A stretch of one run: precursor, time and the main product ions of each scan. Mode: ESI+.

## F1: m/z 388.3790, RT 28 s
# m/z;相対強度
89.0603;999
107.0706;27
116.9679;34
133.0858;762
148.1862;27
177.1117;120
242.1835;30
245.8349;25
371.2276;56
382.4155;30

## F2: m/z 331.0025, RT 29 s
# m/z;相対強度
82.0154;15
87.0446;62
89.0599;22
98.9604;13
98.9846;999
100.9892;16
105.0701;21
107.0493;35
116.9947;20
121.0649;19
129.9547;14
133.0650;104
134.0678;36
163.0756;29
164.0791;18
174.9924;51
175.0960;18
176.9890;64
199.1335;15
235.0728;15
299.2047;16

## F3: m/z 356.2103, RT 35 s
# m/z;相対強度
83.0862;15
87.0446;20
89.0604;34
109.0652;22
113.0711;16
127.0866;522
133.0862;14
142.0975;14
150.0913;44
152.1069;999
154.0974;176
168.0766;240
170.0921;29
188.0832;12
195.1495;31
204.0533;135
206.1650;120
214.1185;31
222.1601;11
238.1545;85
250.1548;600
268.1653;68
286.1313;806
320.2335;11
356.2102;120

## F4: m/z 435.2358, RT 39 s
# m/z;相対強度
89.0604;12
107.0859;11
111.0805;17
117.0703;11
133.0647;15
135.0803;55
136.0840;20
145.0648;19
145.1012;23
146.0682;11
146.1045;18
173.0960;144
174.0993;157
209.1169;25
223.1325;22
224.1361;25
235.0962;823
236.0996;999
435.2337;195

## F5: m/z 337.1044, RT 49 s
# m/z;相対強度
80.9485;80
85.1021;30
89.0604;38
95.0858;23
113.0967;21
133.0856;31
134.0895;29
143.1236;21
335.2701;23
337.1046;999

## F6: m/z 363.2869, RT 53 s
# m/z;相対強度
80.9484;66
89.0603;70
90.9771;162
92.1106;42
104.0784;38
149.0598;37
163.8625;36
164.9203;273
290.8297;47
322.2716;330
363.2877;999

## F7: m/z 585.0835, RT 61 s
# m/z;相対強度
84.0740;21
89.0601;23
91.0635;19
129.0544;23
184.0340;40
209.9959;24
216.0055;172
217.0147;34
507.2492;26
508.0432;107
513.8450;26
585.0823;999

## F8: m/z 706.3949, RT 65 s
# m/z;相対強度
86.0970;71
107.0493;18
125.0000;34
135.0804;381
163.1781;20
173.0963;35
176.1969;18
184.0732;999
223.1326;215
286.1803;18
325.1794;83
455.9755;19
507.2732;91
550.6220;18
563.2052;19
601.4167;17

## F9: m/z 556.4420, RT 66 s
# m/z;相対強度
87.0449;49
89.0605;435
133.0859;267
191.9556;56
260.0658;57
367.0832;49
369.0757;64
370.0806;63
447.1169;58
456.2369;54
478.0881;103
479.0909;999
480.0833;85
542.5869;47

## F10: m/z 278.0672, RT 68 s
# m/z;相対強度
95.0497;39
105.0451;10
109.0110;38
153.0697;9
154.0776;206
155.0805;18
184.0343;27
185.0419;81
186.0497;289
187.0532;10
216.0061;9
217.0138;18
240.0490;30
247.9951;5
260.0665;9
261.0730;19
262.0814;6
278.0669;999

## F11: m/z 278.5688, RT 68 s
# m/z;相対強度
80.9486;36
95.0496;10
109.0105;10
148.9763;10
149.0232;999
154.0776;56
167.0337;20
185.0419;24
186.0496;74
187.0524;12
240.0478;12

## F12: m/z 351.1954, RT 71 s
# m/z;相対強度
101.0600;100
141.9130;53
153.0050;62
166.0088;57
211.0748;83
273.2202;81
309.1479;671
351.1940;999

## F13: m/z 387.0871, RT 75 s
# m/z;相対強度
86.0054;28
88.0761;48
124.0756;63
151.0502;134
166.0607;302
167.0450;255
168.0528;799
169.0607;151
229.1010;51
261.0727;158
262.0808;258
309.0392;32
370.0843;999
387.0866;996

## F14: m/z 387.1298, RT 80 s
# m/z;相対強度
80.9486;18
88.0761;17
92.1105;18
115.9326;14
119.9510;14
122.0602;19
124.0761;22
143.1296;15
150.0550;19
151.0380;15
151.0500;73
166.0609;131
167.0451;93
168.0529;345
169.0613;31
184.0343;98
185.0421;24
194.0559;22
200.0283;17
217.2363;15
228.0922;26
229.1011;81
252.1631;16
260.0681;20
261.0731;216
262.0808;323
272.1044;15
292.0363;67
293.0422;20
309.0404;55
370.0373;34
370.0840;999

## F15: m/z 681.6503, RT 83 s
# m/z;相対強度
100.1125;282
143.9690;42
205.1014;42
223.7550;49
278.1253;38
364.3554;234
381.3831;999
455.8547;47
645.6290;530
648.9650;59

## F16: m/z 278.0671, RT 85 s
# m/z;相対強度
81.0342;6
85.1017;8
89.0600;9
95.0496;35
109.0110;28
153.0694;10
154.0776;205
155.0816;9
182.7822;7
184.0341;15
185.0420;66
186.0497;261
187.0544;8
216.0057;11
217.0145;7
240.0493;14
261.0723;12
278.0668;999

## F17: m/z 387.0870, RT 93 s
# m/z;相対強度
88.0762;61
92.1109;35
132.9151;35
140.9179;36
184.0348;48
200.0305;41
250.0854;39
261.0730;271
262.0813;253
292.0373;42
369.2772;56
370.0841;978
387.0869;999

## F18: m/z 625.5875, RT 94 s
# m/z;相対強度
222.1051;11
307.3102;353
308.2944;999
325.3206;441
326.1540;11
430.8257;10
571.5572;12
589.5664;204

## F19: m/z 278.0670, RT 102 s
# m/z;相対強度
95.0496;23
105.0452;12
109.0109;23
154.0776;211
184.0345;17
185.0417;96
186.0495;260
211.1182;10
217.0137;13
250.8651;10
278.0668;999

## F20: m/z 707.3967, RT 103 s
# m/z;相対強度
86.0970;51
178.0597;41
184.0730;939
185.0771;51
195.0211;39
199.0694;33
248.7389;48
248.8345;40
295.8995;34
312.3072;39
323.1018;42
365.3026;172
707.3970;999

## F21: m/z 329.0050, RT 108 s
# m/z;相対強度
85.1018;10
95.0861;12
98.9846;999
109.1016;11
116.9951;26
129.0182;64
157.0131;34
171.0808;13
174.9922;76
176.9897;38
185.0808;21
187.1116;942
199.1113;42
213.1267;59
227.1433;93
269.1898;113
310.3093;26
311.2924;53
312.2977;29

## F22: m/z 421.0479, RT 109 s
# m/z;相対強度
76.8824;30
80.9483;76
90.9771;189
127.9238;35
158.9650;81
171.1380;194
172.1415;54
177.1131;32
184.0341;152
261.0741;53
262.0812;191
296.0388;53
325.9975;61
383.8532;34
404.0452;999
421.0477;936

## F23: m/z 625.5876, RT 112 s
# m/z;相対強度
307.3103;320
308.2944;999
325.3209;335
589.5655;165

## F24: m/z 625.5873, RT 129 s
# m/z;相対強度
92.1107;14
307.3106;370
308.2944;999
325.3209;377
589.5651;166

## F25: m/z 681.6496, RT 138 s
# m/z;相対強度
100.1126;402
192.2133;36
229.8931;36
242.8738;38
353.3803;41
364.3556;225
376.4249;40
381.3830;999
645.6284;540

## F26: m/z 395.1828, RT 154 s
# m/z;相対強度
92.1106;48
280.2858;38
325.8866;38
395.1824;999

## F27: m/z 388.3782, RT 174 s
# m/z;相対強度
89.0603;999
116.9680;274
133.0856;624
177.1111;108
195.0368;109
224.7738;55
371.2289;84
375.8127;68

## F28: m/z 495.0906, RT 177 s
# m/z;相対強度
102.9774;23
184.0342;37
233.0076;32
261.0728;31
369.0742;181
478.0877;999
495.0912;424

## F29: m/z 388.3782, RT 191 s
# m/z;相対強度
89.0602;999
116.9682;238
133.0857;531
177.1123;99
181.1491;45
195.0357;106
210.0629;46
385.9314;54

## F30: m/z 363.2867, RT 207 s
# m/z;相対強度
85.1017;23
89.0603;94
90.9772;385
133.0853;32
140.0317;21
149.0242;26
158.9641;182
164.9211;28
181.8731;20
225.2379;23
322.2711;500
363.2863;999

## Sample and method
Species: Homo sapiens
Acquired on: Exactive (Thermo Scientific)
Preparation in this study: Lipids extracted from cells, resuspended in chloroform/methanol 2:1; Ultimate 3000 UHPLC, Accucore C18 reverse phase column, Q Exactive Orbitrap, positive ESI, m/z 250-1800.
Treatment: untreated control
Material: hepatoma cells
Strain: HepG2
Extract: chloroform/methanol
Title: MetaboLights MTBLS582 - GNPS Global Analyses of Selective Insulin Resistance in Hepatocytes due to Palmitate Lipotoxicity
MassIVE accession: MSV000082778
